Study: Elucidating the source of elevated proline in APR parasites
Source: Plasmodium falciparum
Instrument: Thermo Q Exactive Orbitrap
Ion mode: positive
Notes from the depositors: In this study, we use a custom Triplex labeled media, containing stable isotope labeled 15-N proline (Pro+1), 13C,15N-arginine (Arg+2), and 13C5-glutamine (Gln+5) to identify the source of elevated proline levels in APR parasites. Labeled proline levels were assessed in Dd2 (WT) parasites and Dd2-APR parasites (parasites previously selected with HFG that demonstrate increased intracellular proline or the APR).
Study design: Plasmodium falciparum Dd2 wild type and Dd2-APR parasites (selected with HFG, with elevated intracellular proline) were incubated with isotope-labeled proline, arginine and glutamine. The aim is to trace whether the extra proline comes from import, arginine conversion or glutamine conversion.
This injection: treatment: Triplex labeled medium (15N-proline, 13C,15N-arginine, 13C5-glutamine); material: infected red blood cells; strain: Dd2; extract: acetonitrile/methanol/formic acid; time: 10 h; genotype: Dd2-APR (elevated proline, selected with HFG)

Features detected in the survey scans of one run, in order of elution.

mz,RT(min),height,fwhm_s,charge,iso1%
77.038,2.65,2.0e5,2,-,-
415.212,2.65,2.6e5,2,-,-
74.352,2.65,1.3e6,6,-,-
74.463,2.66,5.3e5,4,-,-
673.184,2.66,9.0e5,21,1,20
72.460,2.66,6.0e5,2,-,-
617.223,2.66,2.2e5,9,-,-
615.788,2.67,5.6e5,2,3,149
616.789,2.67,2.4e5,2,3,148
72.572,2.67,2.2e5,6,-,-
650.159,2.67,8.4e5,13,-,-
648.167,2.67,8.2e5,18,-,-
154.042,2.67,7.4e5,17,-,-
154.293,2.67,3.0e5,6,-,-
608.826,2.67,2.1e5,3,-,-
623.663,2.67,2.1e5,3,-,-
72.682,2.67,2.0e5,4,-,-
656.157,2.68,4.3e5,18,1,16
72.348,2.68,1.8e5,3,-,-
666.175,2.68,6.1e5,10,-,-
77.038,2.68,1.9e5,2,-,-
617.233,2.69,3.9e5,16,-,-
141.959,2.69,3.1e5,9,-,-
620.189,2.69,2.6e5,12,-,-
686.143,2.69,5.8e5,13,-,-
669.229,2.69,1.8e5,16,-,-
74.352,2.70,1.4e6,6,-,-
616.230,2.70,9.2e5,15,-,-
616.219,2.70,6.4e5,9,-,-
74.463,2.70,5.3e5,11,-,-
74.574,2.70,4.5e5,9,-,-
646.150,2.70,3.6e5,9,-,-
154.293,2.70,2.8e5,10,-,-
669.240,2.70,2.2e5,20,1,40
690.108,2.70,2.1e5,2,-,-
601.151,2.70,2.0e5,5,-,-
616.322,2.70,1.8e5,3,-,-
620.167,2.70,3.4e5,14,-,-
681.165,2.70,3.4e5,11,1,39
72.572,2.70,2.3e5,13,-,-
633.204,2.70,2.0e5,4,-,-
616.260,2.70,1.9e5,7,-,-
649.174,2.71,7.2e5,13,1,20
557.159,2.71,3.3e5,7,-,-
616.790,2.71,1.9e5,2,-,-
72.682,2.71,1.8e5,4,-,-
462.350,2.72,2.6e5,2,-,-
111.020,2.72,4.2e5,16,-,-
616.110,2.72,3.2e5,3,-,-
98.512,2.73,3.5e5,23,-,-
647.159,2.73,3.2e5,12,-,-
619.164,2.73,7.2e5,14,-,-
616.577,2.74,5.7e5,2,-,-
611.251,2.76,1.2e6,17,1,43
654.130,2.76,9.0e5,12,1,48
615.775,2.76,5.8e5,2,-,-
702.137,2.76,5.6e5,13,-,-
636.166,2.76,3.2e5,15,-,-
77.038,2.76,2.1e5,3,-,-
687.144,2.76,2.1e5,10,1,44
627.247,2.77,3.7e5,18,-,-
70.240,2.77,2.4e5,5,-,-
635.160,2.77,3.6e5,13,-,-
616.775,2.77,1.8e5,2,-,-
74.352,2.79,1.1e6,2,-,-
72.460,2.79,4.9e5,4,-,-
677.169,2.79,4.1e5,13,-,-
728.135,2.79,3.5e5,15,-,-
664.162,2.79,2.8e5,16,-,-
672.127,2.79,2.0e5,8,1,28
77.038,2.80,2.2e5,3,-,-
74.574,2.81,3.4e5,4,-,-
616.110,2.81,2.6e5,4,-,-
701.143,2.81,9.2e5,15,-,-
716.134,2.81,4.4e5,12,-,-
70.240,2.81,2.5e5,1,-,-
734.144,2.81,2.0e5,11,-,-
101.080,2.81,3.4e5,2,-,-
678.175,2.82,4.0e5,17,-,-
717.138,2.82,2.8e5,15,-,-
70.240,2.83,2.5e5,1,-,-
643.242,2.83,1.9e5,15,-,-
112.018,2.83,1.8e5,7,-,-
72.460,2.86,3.9e5,2,-,-
74.463,2.86,3.3e5,6,-,-
683.135,2.86,3.0e5,21,-,-
462.351,2.86,2.0e5,2,-,-
616.219,2.86,4.5e5,2,-,-
77.038,2.86,2.2e5,8,-,-
712.138,2.86,1.9e5,9,-,-
74.125,2.88,2.0e5,1,-,-
670.146,2.88,1.2e6,33,-,-
702.111,2.90,6.6e5,10,-,-
705.139,2.90,1.1e6,10,-,-
634.178,2.90,7.3e5,24,-,-
687.173,2.90,5.7e5,13,1,41
630.178,2.90,5.2e5,17,-,-
687.121,2.90,5.1e5,9,-,-
583.257,2.90,3.6e5,14,-,-
74.574,2.90,2.0e5,2,-,-
74.125,2.90,2.0e5,2,-,-
686.179,2.90,6.6e5,13,-,-
615.774,2.90,2.5e5,2,1,37
707.135,2.90,2.2e5,8,1,36
704.145,2.91,7.4e5,10,-,-
665.122,2.91,4.3e5,9,-,-
120.045,2.91,1.3e6,4,-,-
686.116,2.91,1.3e6,10,-,-
704.107,2.91,4.8e5,10,-,-
703.110,2.91,2.6e5,5,-,-
706.142,2.92,4.4e5,9,-,-
70.240,2.92,2.8e5,11,-,-
72.236,2.92,2.0e5,10,-,-
689.117,2.92,4.1e5,10,-,-
688.113,2.94,8.7e5,10,-,-
701.102,2.94,6.5e5,11,-,-
462.351,2.94,4.8e5,3,1,37
682.128,2.94,4.1e5,14,-,-
648.144,2.94,3.9e5,9,-,-
649.149,2.94,3.2e5,10,-,-
664.137,2.94,3.2e5,8,-,-
671.148,2.94,3.1e5,25,-,-
665.146,2.94,2.7e5,21,-,-
74.125,2.94,2.2e5,10,-,-
616.007,2.94,1.8e5,2,-,-
223.989,2.96,2.2e5,81,-,-
703.099,2.97,4.0e5,9,-,-
127.050,2.98,2.1e5,7,-,-
130.050,3.00,2.5e5,11,-,-
653.141,3.01,9.8e5,1,-,-
146.981,3.01,8.2e5,1,-,-
700.094,3.01,6.3e5,3,-,-
702.091,3.01,3.0e5,4,-,-
74.013,3.01,2.6e5,9,-,-
685.107,3.01,2.5e5,2,-,-
154.990,3.01,2.3e5,3,-,-
170.097,3.01,1.8e5,124,-,-
462.351,3.02,7.5e5,2,-,-
464.347,3.02,1.9e5,3,-,-
118.065,3.02,8.7e5,2,-,-
220.118,3.03,5.2e5,13,-,-
121.048,3.05,2.4e5,11,-,-
77.038,3.08,2.0e5,3,-,-
77.038,3.10,2.0e5,2,-,-
113.035,3.12,8.5e5,14,-,-
669.149,3.12,5.4e5,8,-,-
213.983,3.13,3.0e5,45,-,-
462.351,3.13,4.7e5,1,-,-
111.020,3.14,1.0e6,7,-,-
112.018,3.14,4.0e5,5,-,-
99.512,3.14,2.3e5,2,-,-
212.165,3.14,3.8e5,27,-,-
141.984,3.15,7.3e5,5,-,-
207.018,3.15,1.8e5,1,-,-
118.065,3.16,9.5e5,8,-,-
152.071,3.17,4.0e5,25,-,-
462.351,3.18,3.0e5,1,-,-
77.038,3.18,2.0e5,5,-,-
348.128,3.20,3.3e5,21,-,-
648.167,3.21,3.8e5,14,-,-
118.066,3.21,7.8e5,2,-,-
646.189,3.24,2.8e5,11,-,-
77.038,3.24,2.1e5,6,-,-
462.351,3.25,8.3e5,1,-,-
170.082,3.26,2.0e5,23,-,-
647.195,3.28,2.3e5,20,-,-
480.361,3.29,3.9e5,1,-,-
118.065,3.31,9.1e5,5,-,-
399.251,3.31,3.3e5,74,-,-
77.038,3.31,1.9e5,3,-,-
114.092,3.33,5.5e5,20,-,-
462.350,3.34,5.3e5,1,-,-
77.038,3.37,2.0e5,7,-,-
208.064,3.38,2.0e5,15,-,-
462.351,3.38,4.8e5,1,1,36
694.173,3.43,1.9e5,11,-,-
144.066,3.43,2.2e5,15,-,-
356.068,3.45,8.3e5,19,1,14
731.182,3.45,7.4e5,12,1,39
339.290,3.46,3.9e5,2,1,18
313.274,3.46,3.3e5,2,1,17
637.307,3.46,1.9e5,3,1,41
651.147,3.46,1.4e6,2,-,-
480.361,3.46,4.8e5,1,-,-
653.144,3.46,4.3e5,2,-,-
713.146,3.46,2.8e5,8,-,-
728.134,3.46,2.3e5,5,-,-
385.347,3.46,2.1e5,1,-,-
478.346,3.46,1.9e5,1,-,-
367.337,3.46,1.8e5,1,-,-
729.141,3.47,1.8e5,12,1,68
679.181,3.47,9.8e5,12,-,-
138.055,3.47,4.2e5,28,-,-
77.038,3.47,2.1e5,4,-,-
140.996,3.50,3.6e5,52,-,-
184.986,3.50,1.2e6,55,1,6
143.959,3.50,2.2e5,54,-,-
226.181,3.51,5.7e5,71,1,18
144.982,3.51,9.9e5,12,1,5
228.196,3.52,5.9e5,68,1,16
77.038,3.53,2.1e5,2,-,-
123.092,3.54,3.7e5,1,-,-
664.143,3.56,4.0e5,21,-,-
630.156,3.56,2.5e5,9,-,-
123.092,3.57,4.2e5,1,1,10
118.065,3.57,9.9e5,15,-,-
480.361,3.57,3.2e5,1,-,-
653.143,3.58,5.0e5,2,-,-
77.038,3.60,2.1e5,3,-,-
462.351,3.61,9.7e5,1,-,-
77.038,3.64,2.2e5,2,-,-
118.065,3.66,9.6e5,2,-,-
73.798,3.66,2.1e5,11,-,-
716.168,3.66,1.8e5,10,-,-
717.202,3.67,1.0e6,11,1,43
170.081,3.67,6.3e5,16,-,-
651.147,3.68,1.4e6,1,1,53
699.167,3.68,1.0e6,3,1,58
480.361,3.68,4.7e5,1,-,-
714.155,3.68,3.7e5,7,-,-
385.347,3.68,2.6e5,1,-,-
702.173,3.68,2.4e5,9,1,30
367.337,3.68,2.2e5,1,-,-
715.162,3.68,3.7e5,11,-,-
719.200,3.69,4.0e5,10,-,-
662.204,3.69,3.6e5,11,-,-
680.193,3.69,3.6e5,10,-,-
123.092,3.69,4.3e5,2,-,-
185.129,3.70,3.0e5,16,-,-
701.174,3.70,2.2e5,12,-,-
367.337,3.71,1.8e5,1,-,-
123.092,3.71,4.5e5,1,-,-
111.020,3.72,6.8e5,5,-,-
77.038,3.72,2.2e5,2,-,-
672.162,3.72,1.9e5,11,-,-
151.097,3.74,5.8e5,19,-,-
123.092,3.74,3.9e5,1,-,-
671.158,3.75,4.1e5,13,-,-
462.351,3.75,8.8e5,1,1,30
653.148,3.76,2.2e5,1,-,-
123.092,3.76,3.6e5,2,1,10
77.038,3.76,2.1e5,2,-,-
673.158,3.76,1.8e5,12,-,-
634.152,3.77,4.0e5,12,-,-
670.126,3.77,2.4e5,9,-,-
664.164,3.77,2.2e5,9,1,37
633.144,3.77,1.8e5,10,-,-
698.159,3.77,1.8e5,7,-,-
651.147,3.78,1.1e6,1,-,-
462.351,3.78,4.7e5,1,1,34
653.147,3.78,3.0e5,1,-,-
653.125,3.78,2.1e5,7,-,-
669.118,3.78,2.0e5,10,-,-
77.038,3.80,2.3e5,2,-,-
77.038,3.83,2.3e5,2,-,-
462.350,3.85,4.2e5,2,1,28
123.092,3.85,3.1e5,25,-,-
121.040,3.87,8.8e5,1,1,7
347.124,3.87,2.7e5,21,1,21
118.065,3.89,1.1e6,2,-,-
118.065,3.90,1.1e6,2,-,-
121.040,3.91,8.5e5,6,-,-
139.051,3.91,4.2e5,13,1,9
125.091,3.95,5.6e5,58,-,-
462.350,3.96,5.0e5,1,1,33
339.290,3.96,4.3e5,2,1,20
313.274,3.96,2.6e5,3,1,19
110.020,4.00,1.3e6,4,-,-
221.942,4.01,3.4e5,2,-,-
203.931,4.01,9.7e5,2,-,-
462.350,4.01,4.9e5,1,-,-
244.958,4.01,4.2e5,2,-,-
246.955,4.01,2.6e5,2,-,-
651.146,4.02,1.0e6,2,1,43
205.928,4.02,6.3e5,2,-,-
174.957,4.02,2.9e5,28,-,-
223.939,4.02,2.1e5,2,-,-
703.187,4.03,3.2e5,9,1,49
651.186,4.03,7.9e5,9,-,-
651.146,4.04,1.1e6,1,1,45
462.351,4.04,5.5e5,1,-,-
685.152,4.04,4.3e5,7,1,56
652.189,4.05,1.8e5,9,1,22
214.180,4.05,2.6e5,17,1,18
89.507,4.08,3.2e5,1,-,-
141.959,4.08,2.6e5,9,-,-
391.054,4.08,2.5e5,51,-,-
446.055,4.09,7.5e5,63,-,-
497.061,4.09,3.0e5,39,-,-
442.060,4.09,2.6e5,47,-,-
338.051,4.11,1.0e6,63,-,-
462.351,4.11,4.3e5,1,-,-
133.086,4.11,2.9e5,16,-,-
653.143,4.11,2.4e5,1,-,-
245.077,4.11,3.1e5,18,-,-
283.050,4.11,2.1e5,46,-,-
214.123,4.12,1.8e5,6,-,-
209.056,4.14,3.0e5,18,-,-
146.981,4.15,9.1e5,8,1,4
217.105,4.15,4.1e5,14,-,-
287.044,4.15,2.2e5,44,-,-
298.097,4.16,5.8e5,12,1,12
432.312,4.16,2.2e5,10,-,-
89.060,4.17,2.1e5,40,-,-
89.507,4.18,1.8e5,3,-,-
340.048,4.19,8.9e5,62,-,-
444.058,4.19,6.8e5,63,-,-
448.052,4.19,4.5e5,63,-,-
342.045,4.19,3.8e5,47,-,-
550.630,4.19,3.3e5,13,-,-
414.301,4.19,3.3e5,11,1,29
314.092,4.19,2.7e5,11,1,17
119.069,4.19,2.7e5,11,-,-
336.054,4.20,5.6e5,63,-,-
214.123,4.20,2.1e5,6,-,-
499.058,4.20,3.7e5,63,-,-
285.047,4.20,3.1e5,48,-,-
713.068,4.20,2.1e5,35,-,-
450.049,4.20,2.0e5,45,-,-
501.055,4.21,2.9e5,46,-,-
214.008,4.21,2.2e5,5,-,-
89.507,4.24,2.2e5,2,-,-
177.044,4.26,4.5e5,62,-,-
393.051,4.26,2.4e5,44,-,-
179.041,4.27,4.5e5,56,-,-
275.049,4.28,6.6e5,8,1,20
332.332,4.28,4.4e5,12,1,29
89.507,4.28,1.9e5,2,-,-
214.010,4.29,2.2e5,6,-,-
285.083,4.29,9.9e5,15,1,12
133.050,4.29,2.9e5,14,-,-
150.068,4.29,2.5e5,105,-,-
214.101,4.29,2.3e5,12,-,-
146.981,4.30,9.7e5,9,-,-
214.058,4.31,2.1e5,7,-,-
214.009,4.31,2.4e5,1,-,-
313.120,4.34,2.4e5,6,1,21
650.139,4.35,2.3e5,40,-,-
144.938,4.36,2.5e5,11,-,-
214.100,4.37,2.4e5,4,-,-
89.507,4.38,2.9e5,1,-,-
214.055,4.39,2.2e5,2,-,-
83.060,4.40,8.4e5,6,1,6
110.522,4.40,2.2e5,4,-,-
89.507,4.40,3.3e5,3,-,-
214.008,4.40,2.6e5,4,-,-
214.124,4.41,2.4e5,8,-,-
190.054,4.41,1.8e5,8,-,-
210.098,4.44,2.7e5,15,-,-
214.079,4.44,2.6e5,32,-,-
89.507,4.44,2.4e5,2,-,-
110.522,4.44,2.1e5,3,-,-
214.170,4.45,2.4e5,21,-,-
214.101,4.45,2.5e5,5,-,-
214.122,4.46,2.0e5,2,-,-
217.089,4.46,1.9e5,39,-,-
214.055,4.46,2.3e5,5,-,-
172.061,4.47,4.7e5,11,-,-
625.520,4.47,2.0e5,6,-,-
614.182,4.47,3.0e5,22,-,-
148.061,4.48,4.4e5,14,-,-
89.507,4.48,4.2e5,2,-,-
312.363,4.48,3.1e5,11,-,-
144.938,4.48,3.0e5,3,-,-
670.184,4.48,2.1e5,16,-,-
597.489,4.48,1.8e5,5,-,-
195.088,4.48,5.4e5,11,-,-
176.056,4.48,2.9e5,6,-,-
141.984,4.48,1.8e5,2,-,-
599.505,4.48,6.1e5,5,-,-
326.379,4.49,2.4e5,4,1,24
158.045,4.49,2.6e5,6,-,-
600.508,4.50,2.7e5,5,-,-
157.050,4.50,2.3e5,16,-,-
214.101,4.50,2.3e5,3,-,-
601.520,4.50,1.2e6,5,1,41
190.071,4.50,9.1e5,11,1,12
177.078,4.50,2.7e5,12,-,-
220.082,4.51,4.7e5,11,-,-
618.184,4.51,4.1e5,22,-,-
575.505,4.51,3.8e5,6,1,45
189.078,4.51,3.8e5,11,-,-
153.077,4.51,3.0e5,13,-,-
84.044,4.51,2.9e5,16,-,-
360.363,4.51,2.5e5,4,1,29
225.099,4.51,1.3e6,11,1,5
603.536,4.52,1.4e6,7,1,40
77.038,4.52,7.0e5,39,-,-
298.347,4.52,2.7e5,5,1,24
332.332,4.52,9.1e5,5,-,-
669.181,4.52,4.7e5,21,-,-
313.274,4.52,4.4e5,8,-,-
207.088,4.52,2.9e5,11,-,-
214.172,4.53,2.6e5,8,-,-
113.964,4.54,8.7e5,8,-,-
89.507,4.54,5.6e5,3,-,-
185.965,4.54,2.7e5,13,-,-
333.335,4.54,2.3e5,4,-,-
99.512,4.54,2.3e5,1,-,-
159.969,4.54,2.0e5,10,-,-
